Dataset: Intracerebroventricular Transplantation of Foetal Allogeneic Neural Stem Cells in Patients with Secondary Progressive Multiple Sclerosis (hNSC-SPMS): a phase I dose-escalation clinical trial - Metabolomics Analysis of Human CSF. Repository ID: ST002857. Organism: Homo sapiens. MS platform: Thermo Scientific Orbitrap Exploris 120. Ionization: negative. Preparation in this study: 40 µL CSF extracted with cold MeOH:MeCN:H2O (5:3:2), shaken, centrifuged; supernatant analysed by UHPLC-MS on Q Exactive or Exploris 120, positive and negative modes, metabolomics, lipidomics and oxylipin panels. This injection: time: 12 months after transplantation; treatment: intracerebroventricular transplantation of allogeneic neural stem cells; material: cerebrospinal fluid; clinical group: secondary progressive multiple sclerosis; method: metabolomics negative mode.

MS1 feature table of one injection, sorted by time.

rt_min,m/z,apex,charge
3.77,535.0985,2.1e5,-
3.77,850.4904,2.0e5,-
3.77,140.9861,1.9e5,-
3.77,617.4823,1.7e5,-
3.77,716.5234,1.6e5,-
3.77,871.6911,1.6e5,-
3.77,701.5939,1.5e5,-
3.77,776.5614,1.4e5,1
3.77,750.5446,1.4e5,-
3.77,131.0350,1.3e5,-
3.77,516.3910,1.3e5,-
3.77,744.5542,1.3e5,-
3.77,795.5517,1.3e5,-
3.77,702.5969,1.1e5,-
3.77,372.2941,8.8e4,-
3.77,818.5477,8.4e4,-
3.77,449.0608,7.6e4,-
3.77,149.9447,7.1e4,-
3.77,161.1003,6.9e4,-
3.77,305.1974,1.4e6,1
3.77,830.5920,1.4e6,1
3.77,221.1215,1.3e6,1
3.77,127.0013,9.8e5,-
3.77,868.6074,8.3e5,1
3.77,894.1565,4.6e5,-
3.77,828.5760,4.1e5,1
3.77,669.1749,3.8e5,1
3.77,685.1154,2.5e5,1
3.77,847.2235,2.5e5,1
3.77,869.6751,2.3e5,-
3.77,179.0350,2.0e5,-
3.77,371.0658,1.6e5,-
3.77,241.2173,1.5e5,-
3.77,237.0985,1.5e5,-
3.77,375.0422,1.3e5,-
3.77,884.5636,1.1e5,-
3.77,596.1745,9.6e4,-
3.77,817.1581,9.4e4,-
3.77,185.0819,7.7e4,-
3.77,845.5675,7.5e4,-
3.77,857.6746,7.3e4,-
3.77,115.0037,7.0e4,-
3.77,351.2028,1.2e6,1
3.77,842.5916,1.2e6,1
3.77,778.5596,8.6e5,1
3.77,445.0847,6.3e5,1
3.77,792.5319,6.3e5,1
3.77,136.8917,5.6e5,-
3.77,854.5915,4.6e5,1
3.77,617.2312,3.2e5,1
3.77,768.5321,2.5e5,1
3.77,135.8948,2.3e5,-
3.77,820.5645,2.2e5,1
3.77,852.6128,2.1e5,1
3.77,799.5604,2.1e5,-
3.77,683.1725,1.8e5,-
3.77,403.3249,1.8e5,-
3.77,826.5975,1.8e5,-
3.77,898.5792,1.8e5,-
3.77,812.5818,1.2e5,-
3.77,687.5784,1.2e5,-
3.77,765.5482,1.1e5,-
3.77,819.5505,1.1e5,-
3.77,306.1965,9.8e4,-
3.77,804.6130,9.1e4,-
3.77,179.0560,9.0e4,-
3.77,790.5600,7.9e4,-
3.77,583.1378,7.8e4,-
3.78,593.1225,7.6e5,1
3.78,655.1593,7.5e5,1
3.78,474.3875,8.9e4,-
3.78,872.6938,8.2e4,-
3.78,173.0820,2.0e5,-
3.78,764.5447,1.3e5,-
3.78,789.6127,1.1e5,-
3.78,596.1201,7.8e4,-
3.78,870.6784,7.7e4,-
3.79,187.0976,2.4e5,-
3.79,223.7983,1.1e5,-
3.79,221.8005,1.1e5,-
3.79,653.1436,9.5e4,-
3.79,361.2595,8.7e4,-
3.79,465.1096,8.2e4,-
3.79,145.0507,3.0e5,-
3.79,93.0207,1.2e5,-
3.79,214.8328,7.1e4,-
3.80,521.1373,1.2e6,1
3.80,201.0255,1.2e6,1
3.80,217.0031,5.5e5,-
3.80,161.0456,5.4e5,-
3.80,234.9758,4.1e5,-
3.80,187.0099,3.2e5,-
3.80,156.9909,2.7e5,-
3.80,100.9336,2.5e5,-
3.80,129.0557,2.5e5,-
3.80,235.9736,2.0e5,-
3.80,236.9713,1.7e5,-
3.80,202.9874,1.4e5,-
3.80,202.0263,1.3e5,-
3.80,144.9235,1.1e5,-
3.80,171.0275,1.1e5,-
3.80,223.0823,9.3e4,-
3.80,145.0870,6.8e4,-
3.80,209.0044,6.6e4,-
3.80,131.0714,6.3e4,-
3.80,281.2486,2.3e5,-
3.80,195.9058,2.0e5,-
3.80,149.0608,1.9e5,-
3.80,119.0350,1.4e5,-
3.80,117.0557,1.2e5,-
3.80,143.0714,1.1e5,-
3.80,142.9752,1.0e5,-
3.80,173.1183,7.4e4,-
3.80,524.1345,7.3e4,-
3.80,403.2702,6.9e4,-
3.81,171.1027,3.3e5,-
3.81,242.1761,1.6e5,-
3.81,185.1183,1.6e5,-
3.81,602.3464,1.5e5,-
3.81,162.9312,1.3e5,-
3.81,122.0724,1.2e5,-
3.81,588.3308,8.4e4,-
3.81,187.1340,6.5e4,-
3.81,200.8929,1.4e6,-
3.81,118.9242,7.9e5,-
3.81,122.9695,3.8e5,-
3.81,213.1496,1.6e5,-
3.81,360.8388,1.3e5,-
3.81,280.8657,9.3e4,-
3.81,100.9676,8.4e4,-
3.81,199.1340,6.7e4,-
3.82,96.9601,1.3e6,-
3.82,278.8703,4.9e5,-
3.82,103.0037,3.9e5,-
3.82,180.9405,2.6e5,-
3.82,201.8928,2.1e5,-
3.82,176.9493,1.9e5,-
3.82,311.1688,1.7e5,-
3.82,418.8101,1.4e5,-
3.82,416.8143,1.4e5,-
3.82,578.3464,1.3e5,-
3.82,240.9082,1.1e5,-
3.82,161.9136,1.1e5,-
3.82,279.8702,9.3e4,-
3.82,158.9254,7.3e4,-
3.82,516.9561,7.3e4,-
3.82,144.9774,7.1e4,-
3.82,854.5222,6.5e4,-
3.82,198.8972,1.3e6,-
3.82,98.9720,8.3e5,-
3.82,277.8744,4.1e5,-
3.82,178.9449,3.3e5,-
3.82,238.9120,2.2e5,-
3.82,356.8475,2.2e5,1
3.82,236.9159,1.7e5,-
3.82,96.9763,1.7e5,-
3.82,290.9033,1.1e5,-
3.82,156.9973,1.0e5,-
3.82,173.0092,9.4e4,-
3.82,143.1077,9.0e4,-
3.82,572.1040,8.6e4,-
3.82,164.8891,7.9e4,-
3.82,436.8204,7.9e4,-
3.82,292.8994,7.1e4,-
3.82,157.1234,3.4e5,-
3.82,172.9579,2.0e5,-
3.82,354.8518,1.7e5,1
3.82,199.8971,1.7e5,-
3.82,274.8794,1.3e5,-
3.82,346.0558,1.2e5,-
3.82,575.1038,9.6e4,1
3.82,158.9931,8.5e4,-
3.82,325.1844,8.0e4,-
3.82,573.1032,6.8e4,-
3.83,257.1758,5.0e5,1
3.83,162.8935,4.7e5,-
3.83,340.7960,3.5e5,1
3.83,159.8939,3.2e5,-
3.83,156.8949,2.9e5,-
3.83,338.7953,2.3e5,-
3.83,164.8955,2.3e5,-
3.83,337.7965,2.2e5,-
3.83,334.7975,1.9e5,-
3.83,161.8941,1.8e5,-
3.83,339.7963,1.5e5,-
3.83,336.7958,1.4e5,-
3.83,239.8715,1.3e5,-
3.83,204.9040,1.1e5,-
3.83,143.9156,8.0e4,-
3.83,240.8708,4.0e5,-
3.83,160.8927,3.2e5,-
3.83,234.8722,2.3e5,-
3.83,158.8932,1.8e5,-
3.83,242.8727,1.7e5,-
3.83,279.2330,9.4e4,-
3.84,171.1391,4.2e5,-
3.84,238.8701,2.9e5,-
3.84,237.8712,2.4e5,-
3.84,135.8948,5.9e5,1
3.84,147.9466,1.6e5,-
3.84,236.8705,1.3e5,-
3.84,271.2279,1.2e5,-
3.85,132.9002,2.7e5,-
3.85,269.2122,1.9e5,-
3.85,818.5555,1.8e5,1
3.85,185.1547,1.0e5,-
3.85,352.8562,8.1e4,-
3.86,116.9343,1.8e5,-
3.86,130.9312,2.8e5,-
3.86,132.9294,1.3e5,-
3.86,212.8347,6.4e4,-
3.86,114.9363,4.5e5,-
3.87,199.1703,1.9e5,-
3.88,93.0206,1.0e5,-
3.88,297.2436,1.0e5,-
3.88,426.0222,8.5e4,-
3.88,196.9100,7.2e4,-
3.88,154.9474,6.6e4,-
3.88,241.0744,7.7e4,-
3.89,225.1860,1.2e5,-
3.89,339.0029,1.2e5,1
3.89,213.1860,1.1e5,-
3.89,96.9601,3.6e5,-
3.89,632.1729,2.2e5,1
3.89,329.2698,1.8e5,1
3.89,379.2521,8.0e4,1
3.90,195.9058,7.9e5,-
3.90,383.1895,5.1e5,1
3.90,272.8832,4.4e5,-
3.90,192.9114,2.7e5,-
3.90,93.0206,1.1e5,-
3.90,176.8953,9.2e4,-
3.90,389.0765,8.3e4,-
3.91,118.9269,3.0e5,-
3.91,227.2017,2.5e5,-
3.91,132.9235,7.4e4,-
3.91,239.2016,7.2e4,-
3.91,78.9591,1.1e5,-
3.91,273.8831,1.0e5,-
3.91,595.4946,1.0e5,-
3.92,65.0145,6.0e5,1
3.92,578.3466,1.3e5,1
3.92,161.1004,1.3e5,-
3.92,93.0207,1.2e5,-
3.93,96.9697,3.5e5,-
3.94,135.8948,3.4e5,-
3.94,264.9520,1.7e5,-
3.95,103.0401,2.8e5,-
3.95,118.9269,2.6e5,-
3.96,135.8948,2.9e5,-
3.98,191.0198,4.7e5,1
3.98,196.8949,9.7e4,-
3.99,214.8593,2.1e5,-
3.99,218.8519,1.2e5,-
3.99,316.8901,1.0e5,-
3.99,236.8779,7.8e4,-
4.00,292.8367,1.3e5,-
4.00,93.0207,1.1e5,-
4.00,236.8874,7.3e4,-
4.01,106.0411,9.1e4,-
4.01,174.8872,8.6e4,-
4.01,294.8311,1.1e6,1
4.01,217.8539,4.3e5,-
4.01,316.7791,1.8e5,1
4.02,196.8854,1.0e5,-
4.02,118.9269,2.3e5,-
4.03,272.8202,9.2e4,-
4.04,256.8463,5.2e5,-
4.05,257.8464,1.4e5,-
4.06,220.9136,1.3e5,-
4.08,178.9030,8.7e4,-
4.09,93.0207,1.1e5,-
4.15,93.0207,1.0e5,-
4.15,260.9061,6.7e4,-
4.17,204.9706,2.1e5,-
4.17,93.0207,1.1e5,-
4.17,328.9844,7.5e4,-
4.17,99.0064,4.6e5,-
4.17,246.9812,1.9e5,-
4.17,181.0095,1.7e5,-
4.17,286.9737,1.2e5,-
4.17,100.9857,1.0e5,-
4.17,270.9424,9.7e4,-
4.17,176.9837,6.7e4,-
4.18,232.9656,8.9e4,-
4.18,310.9350,7.3e4,-
4.18,112.9857,1.7e5,-
4.19,352.9455,8.1e4,-
4.19,162.9601,7.8e4,-
4.20,156.9909,8.2e4,-
4.24,191.0197,1.8e5,-
4.29,106.0411,1.2e5,-
4.34,93.0207,1.0e5,-
4.36,68.0142,1.2e5,-
4.38,191.0198,2.0e5,-
4.39,93.0207,9.8e4,-
4.42,93.0207,9.6e4,-
4.51,93.0207,1.0e5,-
4.56,93.0207,9.2e4,-
4.59,93.0207,1.0e5,-
4.63,98.0248,1.4e5,-
4.67,93.0207,9.2e4,-
4.67,75.0088,1.8e5,-
4.67,74.0248,1.8e5,-
4.67,68.0142,1.6e5,-
4.70,93.0207,1.0e5,-
4.75,93.0207,9.7e4,-
4.83,93.0207,9.7e4,-
4.83,124.0404,8.3e4,-
4.86,93.0207,9.7e4,-
